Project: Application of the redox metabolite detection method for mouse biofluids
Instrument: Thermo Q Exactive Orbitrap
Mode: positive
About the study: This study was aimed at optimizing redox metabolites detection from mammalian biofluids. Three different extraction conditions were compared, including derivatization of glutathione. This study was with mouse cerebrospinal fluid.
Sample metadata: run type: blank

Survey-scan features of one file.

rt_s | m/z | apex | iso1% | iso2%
1018 | 223.980 | 2.2e4 | - | -
1018 | 131.974 | 1.7e4 | - | -
1018 | 125.060 | 1.7e4 | - | -
1019 | 201.160 | 1.9e4 | - | -
1019 | 359.922 | 1.8e4 | - | -
1019 | 236.897 | 1.8e4 | - | -
1019 | 121.086 | 1.5e4 | - | -
1021 | 136.087 | 3.4e4 | - | -
1021 | 293.174 | 2.2e4 | - | -
1021 | 79.021 | 2.1e4 | - | -
1021 | 118.123 | 1.7e4 | - | -
1022 | 346.982 | 5.4e4 | - | -
1022 | 116.053 | 2.8e4 | - | -
1022 | 337.940 | 2.2e4 | - | -
1022 | 153.114 | 2.1e4 | - | -
1022 | 342.169 | 2.1e4 | - | -
1022 | 163.112 | 2.0e4 | - | -
1022 | 137.071 | 2.0e4 | - | -
1022 | 270.279 | 2.0e4 | - | -
1022 | 260.149 | 1.7e4 | - | -
1022 | 168.158 | 1.6e4 | - | -
1022 | 227.164 | 1.5e4 | - | -
1024 | 162.099 | 2.2e4 | - | -
1024 | 539.163 | 2.1e4 | - | -
1024 | 142.098 | 2.1e4 | - | -
1024 | 390.877 | 1.9e4 | - | -
1024 | 305.251 | 1.8e4 | - | -
1024 | 329.015 | 1.7e4 | - | -
1025 | 221.017 | 4.5e4 | - | -
1025 | 150.091 | 2.4e4 | - | -
1025 | 141.066 | 2.2e4 | - | -
1027 | 129.091 | 2.2e4 | - | -
1027 | 144.043 | 2.1e4 | - | -
1027 | 124.041 | 2.1e4 | - | -
1027 | 143.154 | 1.9e4 | - | -
1028 | 125.038 | 1.9e4 | - | -
1028 | 140.082 | 1.9e4 | - | -
1028 | 435.337 | 1.9e4 | - | -
1028 | 220.199 | 1.5e4 | - | -
1030 | 136.076 | 2.9e4 | - | -
1030 | 180.102 | 2.4e4 | - | -
1030 | 152.107 | 2.2e4 | - | -
1030 | 444.332 | 1.7e4 | - | -
1031 | 438.841 | 3.3e4 | - | -
1031 | 270.148 | 2.6e4 | - | -
1031 | 175.112 | 2.3e4 | - | -
1031 | 266.914 | 2.1e4 | - | -
1031 | 172.141 | 1.7e4 | - | -
1033 | 418.893 | 3.6e4 | - | -
1033 | 312.228 | 2.3e4 | - | -
1033 | 279.180 | 2.2e4 | - | -
1033 | 208.133 | 2.2e4 | - | -
1033 | 163.098 | 2.1e4 | - | -
1033 | 184.133 | 1.9e4 | - | -
1033 | 306.263 | 1.9e4 | - | -
1033 | 254.175 | 1.7e4 | - | -
1034 | 197.154 | 3.2e4 | - | -
1034 | 121.101 | 2.2e4 | - | -
1034 | 322.295 | 2.2e4 | - | -
1034 | 832.238 | 2.1e4 | - | -
1034 | 166.086 | 1.8e4 | - | -
1034 | 159.113 | 1.8e4 | - | -
1034 | 354.285 | 1.8e4 | - | -
1034 | 145.134 | 1.6e4 | - | -
1036 | 280.175 | 2.1e4 | - | -
1036 | 96.044 | 2.0e4 | - | -
1037 | 231.159 | 2.6e4 | - | -
1037 | 199.133 | 1.9e4 | - | -
1037 | 167.118 | 1.8e4 | - | -
1039 | 322.909 | 2.4e4 | - | -
1039 | 223.980 | 2.2e4 | - | -
1039 | 375.925 | 2.0e4 | - | -
1040 | 759.220 | 3.5e4 | - | -
1040 | 189.123 | 2.4e4 | - | -
1042 | 144.066 | 2.0e4 | - | -
1042 | 664.462 | 2.0e4 | - | -
1042 | 337.940 | 1.8e4 | - | -
1043 | 187.133 | 3.2e4 | - | -
1043 | 87.044 | 2.2e4 | - | -
1043 | 152.082 | 1.7e4 | - | -
1043 | 155.082 | 1.5e4 | - | -
1045 | 224.186 | 2.2e4 | - | -
1045 | 250.086 | 1.9e4 | - | -
1045 | 187.097 | 1.9e4 | - | -
1045 | 108.081 | 1.8e4 | - | -
1045 | 236.897 | 1.7e4 | - | -
1046 | 144.175 | 2.1e4 | - | -
1048 | 230.140 | 2.2e4 | - | -
1048 | 144.043 | 2.0e4 | - | -
1048 | 526.431 | 1.9e4 | - | -
1048 | 306.263 | 1.8e4 | - | -
1048 | 97.076 | 1.8e4 | - | -
1049 | 539.163 | 2.5e4 | - | -
1049 | 124.041 | 2.2e4 | - | -
1049 | 760.218 | 2.1e4 | - | -
1049 | 279.180 | 1.8e4 | - | -
1049 | 83.086 | 1.8e4 | - | -
1049 | 344.034 | 1.7e4 | - | -
1049 | 177.045 | 1.7e4 | - | -
1051 | 116.071 | 2.6e4 | - | -
1051 | 104.107 | 2.5e4 | - | -
1051 | 145.122 | 2.1e4 | - | -
1051 | 165.091 | 2.0e4 | - | -
1051 | 376.937 | 1.7e4 | - | -
1052 | 400.350 | 2.2e4 | - | -
1052 | 142.098 | 2.1e4 | - | -
1052 | 152.071 | 1.7e4 | - | -
1052 | 163.991 | 1.5e4 | - | -
1054 | 220.133 | 2.1e4 | - | -
1055 | 170.129 | 2.3e4 | - | -
1055 | 270.148 | 1.9e4 | - | -
1055 | 217.180 | 1.9e4 | - | -
1055 | 127.050 | 1.8e4 | - | -
1055 | 179.092 | 1.7e4 | - | -
1057 | 111.055 | 2.6e4 | - | -
1057 | 352.937 | 2.4e4 | - | -
1057 | 196.017 | 2.1e4 | - | -
1057 | 169.170 | 1.7e4 | - | -
1057 | 250.051 | 1.7e4 | - | -
1057 | 259.190 | 1.6e4 | - | -
1058 | 151.075 | 2.1e4 | - | -
1058 | 133.101 | 2.1e4 | - | -
1058 | 159.157 | 2.1e4 | - | -
1058 | 476.198 | 2.1e4 | - | -
1058 | 126.055 | 2.0e4 | - | -
1058 | 400.856 | 1.8e4 | - | -
1058 | 102.055 | 1.8e4 | - | -
1058 | 125.060 | 1.7e4 | - | -
1058 | 148.087 | 1.6e4 | - | -
1060 | 137.107 | 2.4e4 | - | -
1060 | 154.123 | 2.3e4 | - | -
1060 | 359.922 | 1.6e4 | - | -
1060 | 352.259 | 1.5e4 | - | -
1061 | 121.040 | 2.1e4 | - | -
1061 | 238.165 | 1.8e4 | - | -
1061 | 448.349 | 1.5e4 | - | -
1063 | 98.984 | 5.5e4 | - | -
1063 | 143.082 | 2.2e4 | - | -
1063 | 120.089 | 2.0e4 | - | -
1063 | 100.039 | 1.8e4 | - | -
1063 | 166.086 | 1.7e4 | - | -
1064 | 208.181 | 2.3e4 | - | -
1064 | 152.082 | 2.0e4 | - | -
1064 | 201.160 | 1.5e4 | - | -
1064 | 380.241 | 1.4e4 | - | -
1064 | 234.149 | 1.3e4 | - | -
1066 | 181.939 | 3.0e4 | - | -
1066 | 557.246 | 2.1e4 | - | -
1066 | 208.133 | 1.8e4 | - | -
1067 | 179.990 | 2.8e4 | - | -
1067 | 312.228 | 2.4e4 | - | -
1067 | 482.405 | 2.3e4 | - | -
1067 | 244.190 | 2.2e4 | - | -
1067 | 125.037 | 2.1e4 | - | -
1067 | 194.154 | 2.0e4 | - | -
1067 | 158.165 | 2.0e4 | - | -
1067 | 195.983 | 1.9e4 | - | -
1067 | 209.165 | 1.8e4 | - | -
1067 | 354.285 | 1.6e4 | - | -
1069 | 488.358 | 2.8e4 | - | -
1069 | 104.107 | 2.5e4 | - | -
1069 | 128.143 | 2.3e4 | - | -
1069 | 142.098 | 2.2e4 | - | -
1069 | 162.099 | 2.1e4 | - | -
1069 | 153.113 | 2.0e4 | - | -
1069 | 179.035 | 2.0e4 | - | -
1069 | 334.873 | 1.9e4 | - | -
1069 | 138.066 | 1.7e4 | - | -
1070 | 445.119 | 2.9e4 | - | -
1070 | 230.140 | 2.9e4 | - | -
1070 | 201.233 | 2.6e4 | - | -
1070 | 164.118 | 2.2e4 | - | -
1070 | 167.118 | 2.0e4 | - | -
1070 | 136.087 | 1.8e4 | - | -
1070 | 184.133 | 1.7e4 | - | -
1070 | 129.066 | 1.5e4 | - | -
1072 | 342.170 | 2.5e4 | - | -
1072 | 453.902 | 2.4e4 | - | -
1072 | 128.082 | 2.1e4 | - | -
1072 | 200.128 | 1.7e4 | - | -
1073 | 137.984 | 2.7e4 | - | -
1073 | 200.173 | 1.9e4 | - | -
1075 | 129.139 | 3.0e4 | - | -
1075 | 96.044 | 1.9e4 | - | -
1075 | 144.066 | 1.9e4 | - | -
1077 | 125.038 | 2.0e4 | - | -
1077 | 293.174 | 1.9e4 | - | -
1077 | 212.212 | 1.8e4 | - | -
1077 | 121.086 | 1.4e4 | - | -
1078 | 129.091 | 2.6e4 | - | -
1078 | 375.925 | 1.8e4 | - | -
1078 | 201.112 | 1.8e4 | - | -
1080 | 166.134 | 2.6e4 | - | -
1080 | 143.154 | 2.5e4 | - | -
1080 | 118.123 | 2.2e4 | - | -
1080 | 346.031 | 2.1e4 | - | -
1080 | 413.884 | 2.0e4 | - | -
1080 | 316.188 | 1.8e4 | - | -
1080 | 279.180 | 1.8e4 | - | -
1080 | 329.015 | 1.6e4 | - | -
